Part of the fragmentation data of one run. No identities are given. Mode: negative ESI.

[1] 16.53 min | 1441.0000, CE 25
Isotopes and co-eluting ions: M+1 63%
x=281.2507 | ab=100 / x=152.9955 | ab=93 / x=279.2339 | ab=81 / x=78.9584 | ab=63 / x=267.2344 | ab=61 / x=268.2381 | ab=36 / x=1440.9908 | ab=32 / x=403.2256 | ab=28 / x=253.2180 | ab=21 / x=927.1291 | ab=19 / x=261.2119 | ab=18 / x=78.0366 | ab=14

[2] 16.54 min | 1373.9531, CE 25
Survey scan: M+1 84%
x=253.2181 | ab=100 / x=152.9955 | ab=66 / x=281.2495 | ab=54 / x=255.2340 | ab=52 / x=78.9582 | ab=37 / x=389.2108 | ab=34 / x=671.4655 | ab=20 / x=645.4510 | ab=20 / x=227.2017 | ab=20 / x=391.2272 | ab=19 / x=1373.9526 | ab=19 / x=417.2429 | ab=13 / x=407.2226 | ab=10 / x=643.4374 | ab=9 / x=363.1962 | ab=8 / x=409.2358 | ab=8 / x=279.2333 | ab=7 / x=673.4781 | ab=7 / x=699.5080 | ab=4 / x=762.7541 | ab=4 / x=200.0687 | ab=4 / x=187.0531 | ab=4

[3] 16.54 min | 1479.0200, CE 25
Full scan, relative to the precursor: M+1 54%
x=281.2494 | ab=100 / x=152.9955 | ab=88 / x=279.2335 | ab=81 / x=78.9582 | ab=53 / x=305.2501 | ab=43 / x=282.2530 | ab=28 / x=280.2377 | ab=26 / x=415.2272 | ab=25 / x=417.2404 | ab=19 / x=1479.0068 | ab=14 / x=306.2536 | ab=14 / x=724.5068 | ab=13 / x=697.4871 | ab=13 / x=441.2419 | ab=12 / x=723.5002 | ab=11 / x=418.2465 | ab=10 / x=698.4843 | ab=9 / x=433.2359 | ab=8 / x=435.2510 | ab=7 / x=96.9688 | ab=7 / x=253.2177 | ab=6 / x=699.4958 | ab=6

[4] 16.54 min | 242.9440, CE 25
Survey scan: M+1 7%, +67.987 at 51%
x=174.9559 | ab=100 / x=146.9608 | ab=24

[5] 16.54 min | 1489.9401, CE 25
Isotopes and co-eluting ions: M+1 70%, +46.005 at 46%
x=281.2507 | ab=100 / x=253.2175 | ab=80 / x=279.2333 | ab=71 / x=1421.9458 | ab=55 / x=301.9019 | ab=40 / x=152.9958 | ab=33 / x=78.9581 | ab=24 / x=459.7073 | ab=21 / x=776.9639 | ab=21 / x=640.7427 | ab=20 / x=200.8122 | ab=18

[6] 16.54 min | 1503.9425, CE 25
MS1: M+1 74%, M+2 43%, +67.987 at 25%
x=281.2501 | ab=100 / x=253.2175 | ab=54 / x=1435.9614 | ab=48 / x=152.9955 | ab=42 / x=267.2344 | ab=27 / x=78.9582 | ab=25 / x=282.2524 | ab=24 / x=417.2428 | ab=20 / x=843.4619 | ab=19 / x=301.9537 | ab=19 / x=483.2547 | ab=15 / x=233.3409 | ab=14 / x=90.3510 | ab=12 / x=279.2372 | ab=12 / x=144.3564 | ab=12 / x=136.6304 | ab=12 / x=378.2523 | ab=10 / x=81.1461 | ab=10

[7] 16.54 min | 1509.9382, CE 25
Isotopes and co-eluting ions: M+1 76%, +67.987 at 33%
x=344.9488 | ab=100 / x=418.9886 | ab=100 / x=436.9984 | ab=78 / x=944.0666 | ab=77 / x=264.6782 | ab=65 / x=242.6292 | ab=63 / x=129.2421 | ab=60 / x=120.6525 | ab=54

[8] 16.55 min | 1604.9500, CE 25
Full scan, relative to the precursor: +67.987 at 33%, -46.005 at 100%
x=301.9599 | ab=100 / x=301.1809 | ab=64 / x=346.2793 | ab=57 / x=109.7758 | ab=49

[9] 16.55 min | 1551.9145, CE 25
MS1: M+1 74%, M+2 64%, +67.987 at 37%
x=279.1951 | ab=100 / x=298.1264 | ab=91 / x=297.8393 | ab=87 / x=223.5384 | ab=84

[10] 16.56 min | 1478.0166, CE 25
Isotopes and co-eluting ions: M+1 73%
x=281.2497 | ab=100 / x=279.2340 | ab=75 / x=152.9955 | ab=70 / x=305.2496 | ab=55 / x=78.9581 | ab=44 / x=415.2265 | ab=26 / x=417.2430 | ab=25 / x=697.4838 | ab=20 / x=723.4967 | ab=16 / x=441.2405 | ab=15 / x=1478.0059 | ab=12 / x=433.2378 | ab=10 / x=435.2533 | ab=8 / x=253.2188 | ab=8 / x=96.9690 | ab=7 / x=282.2532 | ab=6 / x=699.5023 | ab=6 / x=721.4872 | ab=5 / x=255.2342 | ab=5 / x=1409.9470 | ab=4 / x=459.2535 | ab=4 / x=279.1999 | ab=4

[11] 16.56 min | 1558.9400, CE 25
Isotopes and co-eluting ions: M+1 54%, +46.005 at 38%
x=301.9471 | ab=100 / x=281.2504 | ab=60 / x=1195.5557 | ab=46 / x=286.2478 | ab=46 / x=138.6182 | ab=42 / x=126.6019 | ab=41 / x=338.6694 | ab=39

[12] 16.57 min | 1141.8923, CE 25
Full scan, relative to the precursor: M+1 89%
x=489.1399 | ab=100 / x=427.1652 | ab=97 / x=667.6116 | ab=88 / x=83.0237 | ab=85 / x=203.2001 | ab=76

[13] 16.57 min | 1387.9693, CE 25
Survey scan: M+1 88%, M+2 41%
x=152.9955 | ab=100 / x=253.2182 | ab=97 / x=281.2495 | ab=90 / x=78.9582 | ab=59 / x=255.2336 | ab=56 / x=267.2340 | ab=56 / x=389.2107 | ab=35 / x=241.2179 | ab=33 / x=1387.9718 | ab=31 / x=671.4685 | ab=23 / x=391.2276 | ab=23 / x=417.2431 | ab=19 / x=659.4698 | ab=19 / x=403.2273 | ab=17 / x=377.2119 | ab=15 / x=227.2023 | ab=14 / x=407.2234 | ab=13 / x=657.4510 | ab=12 / x=645.4542 | ab=9 / x=673.4819 | ab=9 / x=685.4866 | ab=9 / x=269.2498 | ab=7

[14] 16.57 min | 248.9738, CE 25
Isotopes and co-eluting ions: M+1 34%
x=248.9740 | ab=100 / x=112.9849 | ab=30 / x=180.9724 | ab=1 / x=217.1417 | ab=1

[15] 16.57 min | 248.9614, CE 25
x=112.9849 | ab=100 / x=187.9426 | ab=2

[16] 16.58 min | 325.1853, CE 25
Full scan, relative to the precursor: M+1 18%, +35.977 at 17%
x=325.1851 | ab=100 / x=189.0078 | ab=5 / x=215.1206 | ab=4 / x=311.3186 | ab=2 / x=119.0487 | ab=2 / x=296.8271 | ab=2

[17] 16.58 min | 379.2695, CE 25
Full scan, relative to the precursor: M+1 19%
x=174.9559 | ab=100 / x=311.1695 | ab=21 / x=242.9459 | ab=15 / x=214.1831 | ab=11 / x=330.2719 | ab=7 / x=103.0911 | ab=6

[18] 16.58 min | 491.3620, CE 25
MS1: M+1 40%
x=130.6173 | ab=100 / x=174.3878 | ab=100 / x=447.1465 | ab=97 / x=260.1288 | ab=96 / x=158.7217 | ab=90 / x=175.4354 | ab=87 / x=88.4258 | ab=85 / x=156.9860 | ab=81

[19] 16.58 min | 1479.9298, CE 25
x=152.9956 | ab=100 / x=281.2494 | ab=97 / x=279.2340 | ab=77 / x=78.9582 | ab=59 / x=282.2527 | ab=45 / x=305.2490 | ab=34 / x=280.2373 | ab=31 / x=306.2525 | ab=26 / x=415.2275 | ab=24 / x=417.2420 | ab=22 / x=698.4863 | ab=17 / x=418.2454 | ab=15 / x=283.2556 | ab=12 / x=441.2442 | ab=11 / x=724.5077 | ab=10 / x=723.4989 | ab=10 / x=96.9687 | ab=9 / x=435.2537 | ab=9 / x=416.2313 | ab=9 / x=697.4823 | ab=8 / x=316.2961 | ab=8 / x=217.8410 | ab=7

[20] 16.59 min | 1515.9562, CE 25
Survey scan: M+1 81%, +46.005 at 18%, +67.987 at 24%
x=281.2496 | ab=100 / x=253.2178 | ab=54 / x=279.2349 | ab=52 / x=1447.9672 | ab=50 / x=152.9958 | ab=43 / x=419.5806 | ab=24 / x=78.9584 | ab=22 / x=1201.3754 | ab=21 / x=156.9176 | ab=21 / x=415.2260 | ab=21 / x=1454.8230 | ab=20 / x=268.6266 | ab=20 / x=807.3997 | ab=20 / x=362.5785 | ab=19 / x=83.0234 | ab=18 / x=78.0048 | ab=17

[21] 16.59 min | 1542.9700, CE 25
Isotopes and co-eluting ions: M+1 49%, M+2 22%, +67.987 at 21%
x=281.2499 | ab=100 / x=1474.9897 | ab=96 / x=279.2335 | ab=79 / x=215.9814 | ab=65 / x=136.2955 | ab=43 / x=451.5962 | ab=43 / x=139.9309 | ab=40 / x=275.6848 | ab=39 / x=281.6080 | ab=37 / x=119.8687 | ab=36

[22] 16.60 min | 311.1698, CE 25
x=174.9559 | ab=100 / x=311.1693 | ab=73 / x=267.0304 | ab=9 / x=146.9607 | ab=9 / x=223.0399 | ab=7 / x=241.0504 | ab=5 / x=242.9436 | ab=4

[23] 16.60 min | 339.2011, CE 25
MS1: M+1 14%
x=339.2008 | ab=100 / x=103.8616 | ab=4 / x=282.8393 | ab=3 / x=301.9424 | ab=3

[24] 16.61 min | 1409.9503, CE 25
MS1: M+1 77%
x=1409.9368 | ab=100 / x=253.2181 | ab=93 / x=281.2496 | ab=69 / x=255.2337 | ab=56 / x=152.9957 | ab=51 / x=267.2343 | ab=35 / x=241.2198 | ab=26 / x=352.1870 | ab=20 / x=831.4453 | ab=18 / x=1133.1010 | ab=17 / x=535.0522 | ab=16 / x=391.2274 | ab=16 / x=145.8213 | ab=16

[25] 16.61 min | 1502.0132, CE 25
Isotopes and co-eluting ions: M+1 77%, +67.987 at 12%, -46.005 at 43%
x=281.2497 | ab=100 / x=152.9952 | ab=42 / x=78.9583 | ab=24 / x=417.2437 | ab=17 / x=301.9521 | ab=16 / x=279.2349 | ab=15 / x=1502.0106 | ab=14 / x=699.4969 | ab=12 / x=745.4818 | ab=10 / x=282.2540 | ab=10 / x=415.2296 | ab=10 / x=306.2548 | ab=7 / x=117.7810 | ab=7 / x=596.0383 | ab=6 / x=133.2496 | ab=6 / x=361.4325 | ab=6 / x=81.3956 | ab=6 / x=98.0973 | ab=6 / x=107.2522 | ab=5

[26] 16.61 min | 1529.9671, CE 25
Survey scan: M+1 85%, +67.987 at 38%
x=281.2496 | ab=100 / x=279.2336 | ab=67 / x=1461.9790 | ab=57 / x=152.9957 | ab=43 / x=267.2342 | ab=36 / x=843.4628 | ab=24 / x=78.9581 | ab=21 / x=253.2187 | ab=21 / x=991.3415 | ab=20 / x=779.6913 | ab=19 / x=855.4653 | ab=19 / x=603.9227 | ab=18 / x=642.8035 | ab=18 / x=171.3611 | ab=18 / x=1347.2299 | ab=18 / x=79.1514 | ab=17 / x=82.0626 | ab=17 / x=216.7949 | ab=17 / x=108.6802 | ab=16 / x=595.6649 | ab=16 / x=210.9874 | ab=15 / x=77.2079 | ab=15

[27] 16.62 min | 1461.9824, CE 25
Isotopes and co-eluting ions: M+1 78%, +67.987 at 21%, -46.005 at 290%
x=281.2496 | ab=100 / x=279.2336 | ab=75 / x=267.2337 | ab=51 / x=1461.9821 | ab=48 / x=152.9953 | ab=41 / x=843.4550 | ab=21 / x=855.4659 | ab=20 / x=253.2186 | ab=17 / x=415.2266 | ab=15 / x=417.2437 | ab=14 / x=295.2667 | ab=14 / x=78.9584 | ab=11 / x=403.2263 | ab=10 / x=281.2823 | ab=6 / x=389.2093 | ab=6 / x=254.9447 | ab=6 / x=134.9845 | ab=5 / x=318.9821 | ab=5 / x=238.8387 | ab=4 / x=115.8392 | ab=4 / x=133.0707 | ab=4

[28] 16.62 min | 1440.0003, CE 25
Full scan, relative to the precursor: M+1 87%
x=281.2497 | ab=100 / x=279.2340 | ab=79 / x=152.9955 | ab=74 / x=267.2340 | ab=58 / x=78.9582 | ab=47 / x=415.2271 | ab=28 / x=697.4852 | ab=23 / x=685.4849 | ab=21 / x=417.2425 | ab=20 / x=253.2181 | ab=20 / x=1439.9984 | ab=19 / x=403.2265 | ab=19 / x=433.2379 | ab=11 / x=295.2652 | ab=9 / x=421.2378 | ab=7 / x=435.2537 | ab=6 / x=96.9689 | ab=6 / x=389.2102 | ab=6 / x=699.4981 | ab=5 / x=683.4688 | ab=4 / x=671.4716 | ab=4 / x=821.4804 | ab=3

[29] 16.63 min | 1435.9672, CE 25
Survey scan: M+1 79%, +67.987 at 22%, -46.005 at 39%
x=281.2496 | ab=100 / x=1435.9646 | ab=64 / x=253.2183 | ab=60 / x=267.2338 | ab=58 / x=152.9956 | ab=37 / x=829.4473 | ab=23 / x=843.4590 | ab=21 / x=389.2127 | ab=18 / x=279.2333 | ab=16 / x=78.9580 | ab=15 / x=417.2436 | ab=13 / x=403.2274 | ab=12 / x=255.2338 | ab=9 / x=254.9452 | ab=7 / x=857.4556 | ab=6 / x=815.4243 | ab=5 / x=817.4354 | ab=5 / x=134.9853 | ab=4 / x=749.6677 | ab=4 / x=254.0493 | ab=4 / x=254.2188 | ab=4 / x=236.9054 | ab=3

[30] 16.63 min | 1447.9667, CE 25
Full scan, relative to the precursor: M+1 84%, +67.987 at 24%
x=281.2496 | ab=100 / x=279.2340 | ab=82 / x=253.2178 | ab=76 / x=1447.9661 | ab=53 / x=152.9957 | ab=40 / x=855.4539 | ab=24 / x=829.4413 | ab=20 / x=415.2277 | ab=17 / x=78.9581 | ab=17 / x=255.2337 | ab=17 / x=417.2433 | ab=15 / x=389.2122 | ab=12 / x=215.9797 | ab=8 / x=365.6669 | ab=7 / x=857.4837 | ab=7 / x=962.7455 | ab=7 / x=352.8676 | ab=6

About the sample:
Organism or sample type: Homo sapiens
Instrument: ABI Sciex 6600 TripleTOF
Study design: Untargeted metabolomics of wild-type and circLARP2-deficient (CRISPR knockout) PLC hepatocellular carcinoma cells. The study asks how loss of this circular RNA changes cellular metabolism and lipid content.
Sample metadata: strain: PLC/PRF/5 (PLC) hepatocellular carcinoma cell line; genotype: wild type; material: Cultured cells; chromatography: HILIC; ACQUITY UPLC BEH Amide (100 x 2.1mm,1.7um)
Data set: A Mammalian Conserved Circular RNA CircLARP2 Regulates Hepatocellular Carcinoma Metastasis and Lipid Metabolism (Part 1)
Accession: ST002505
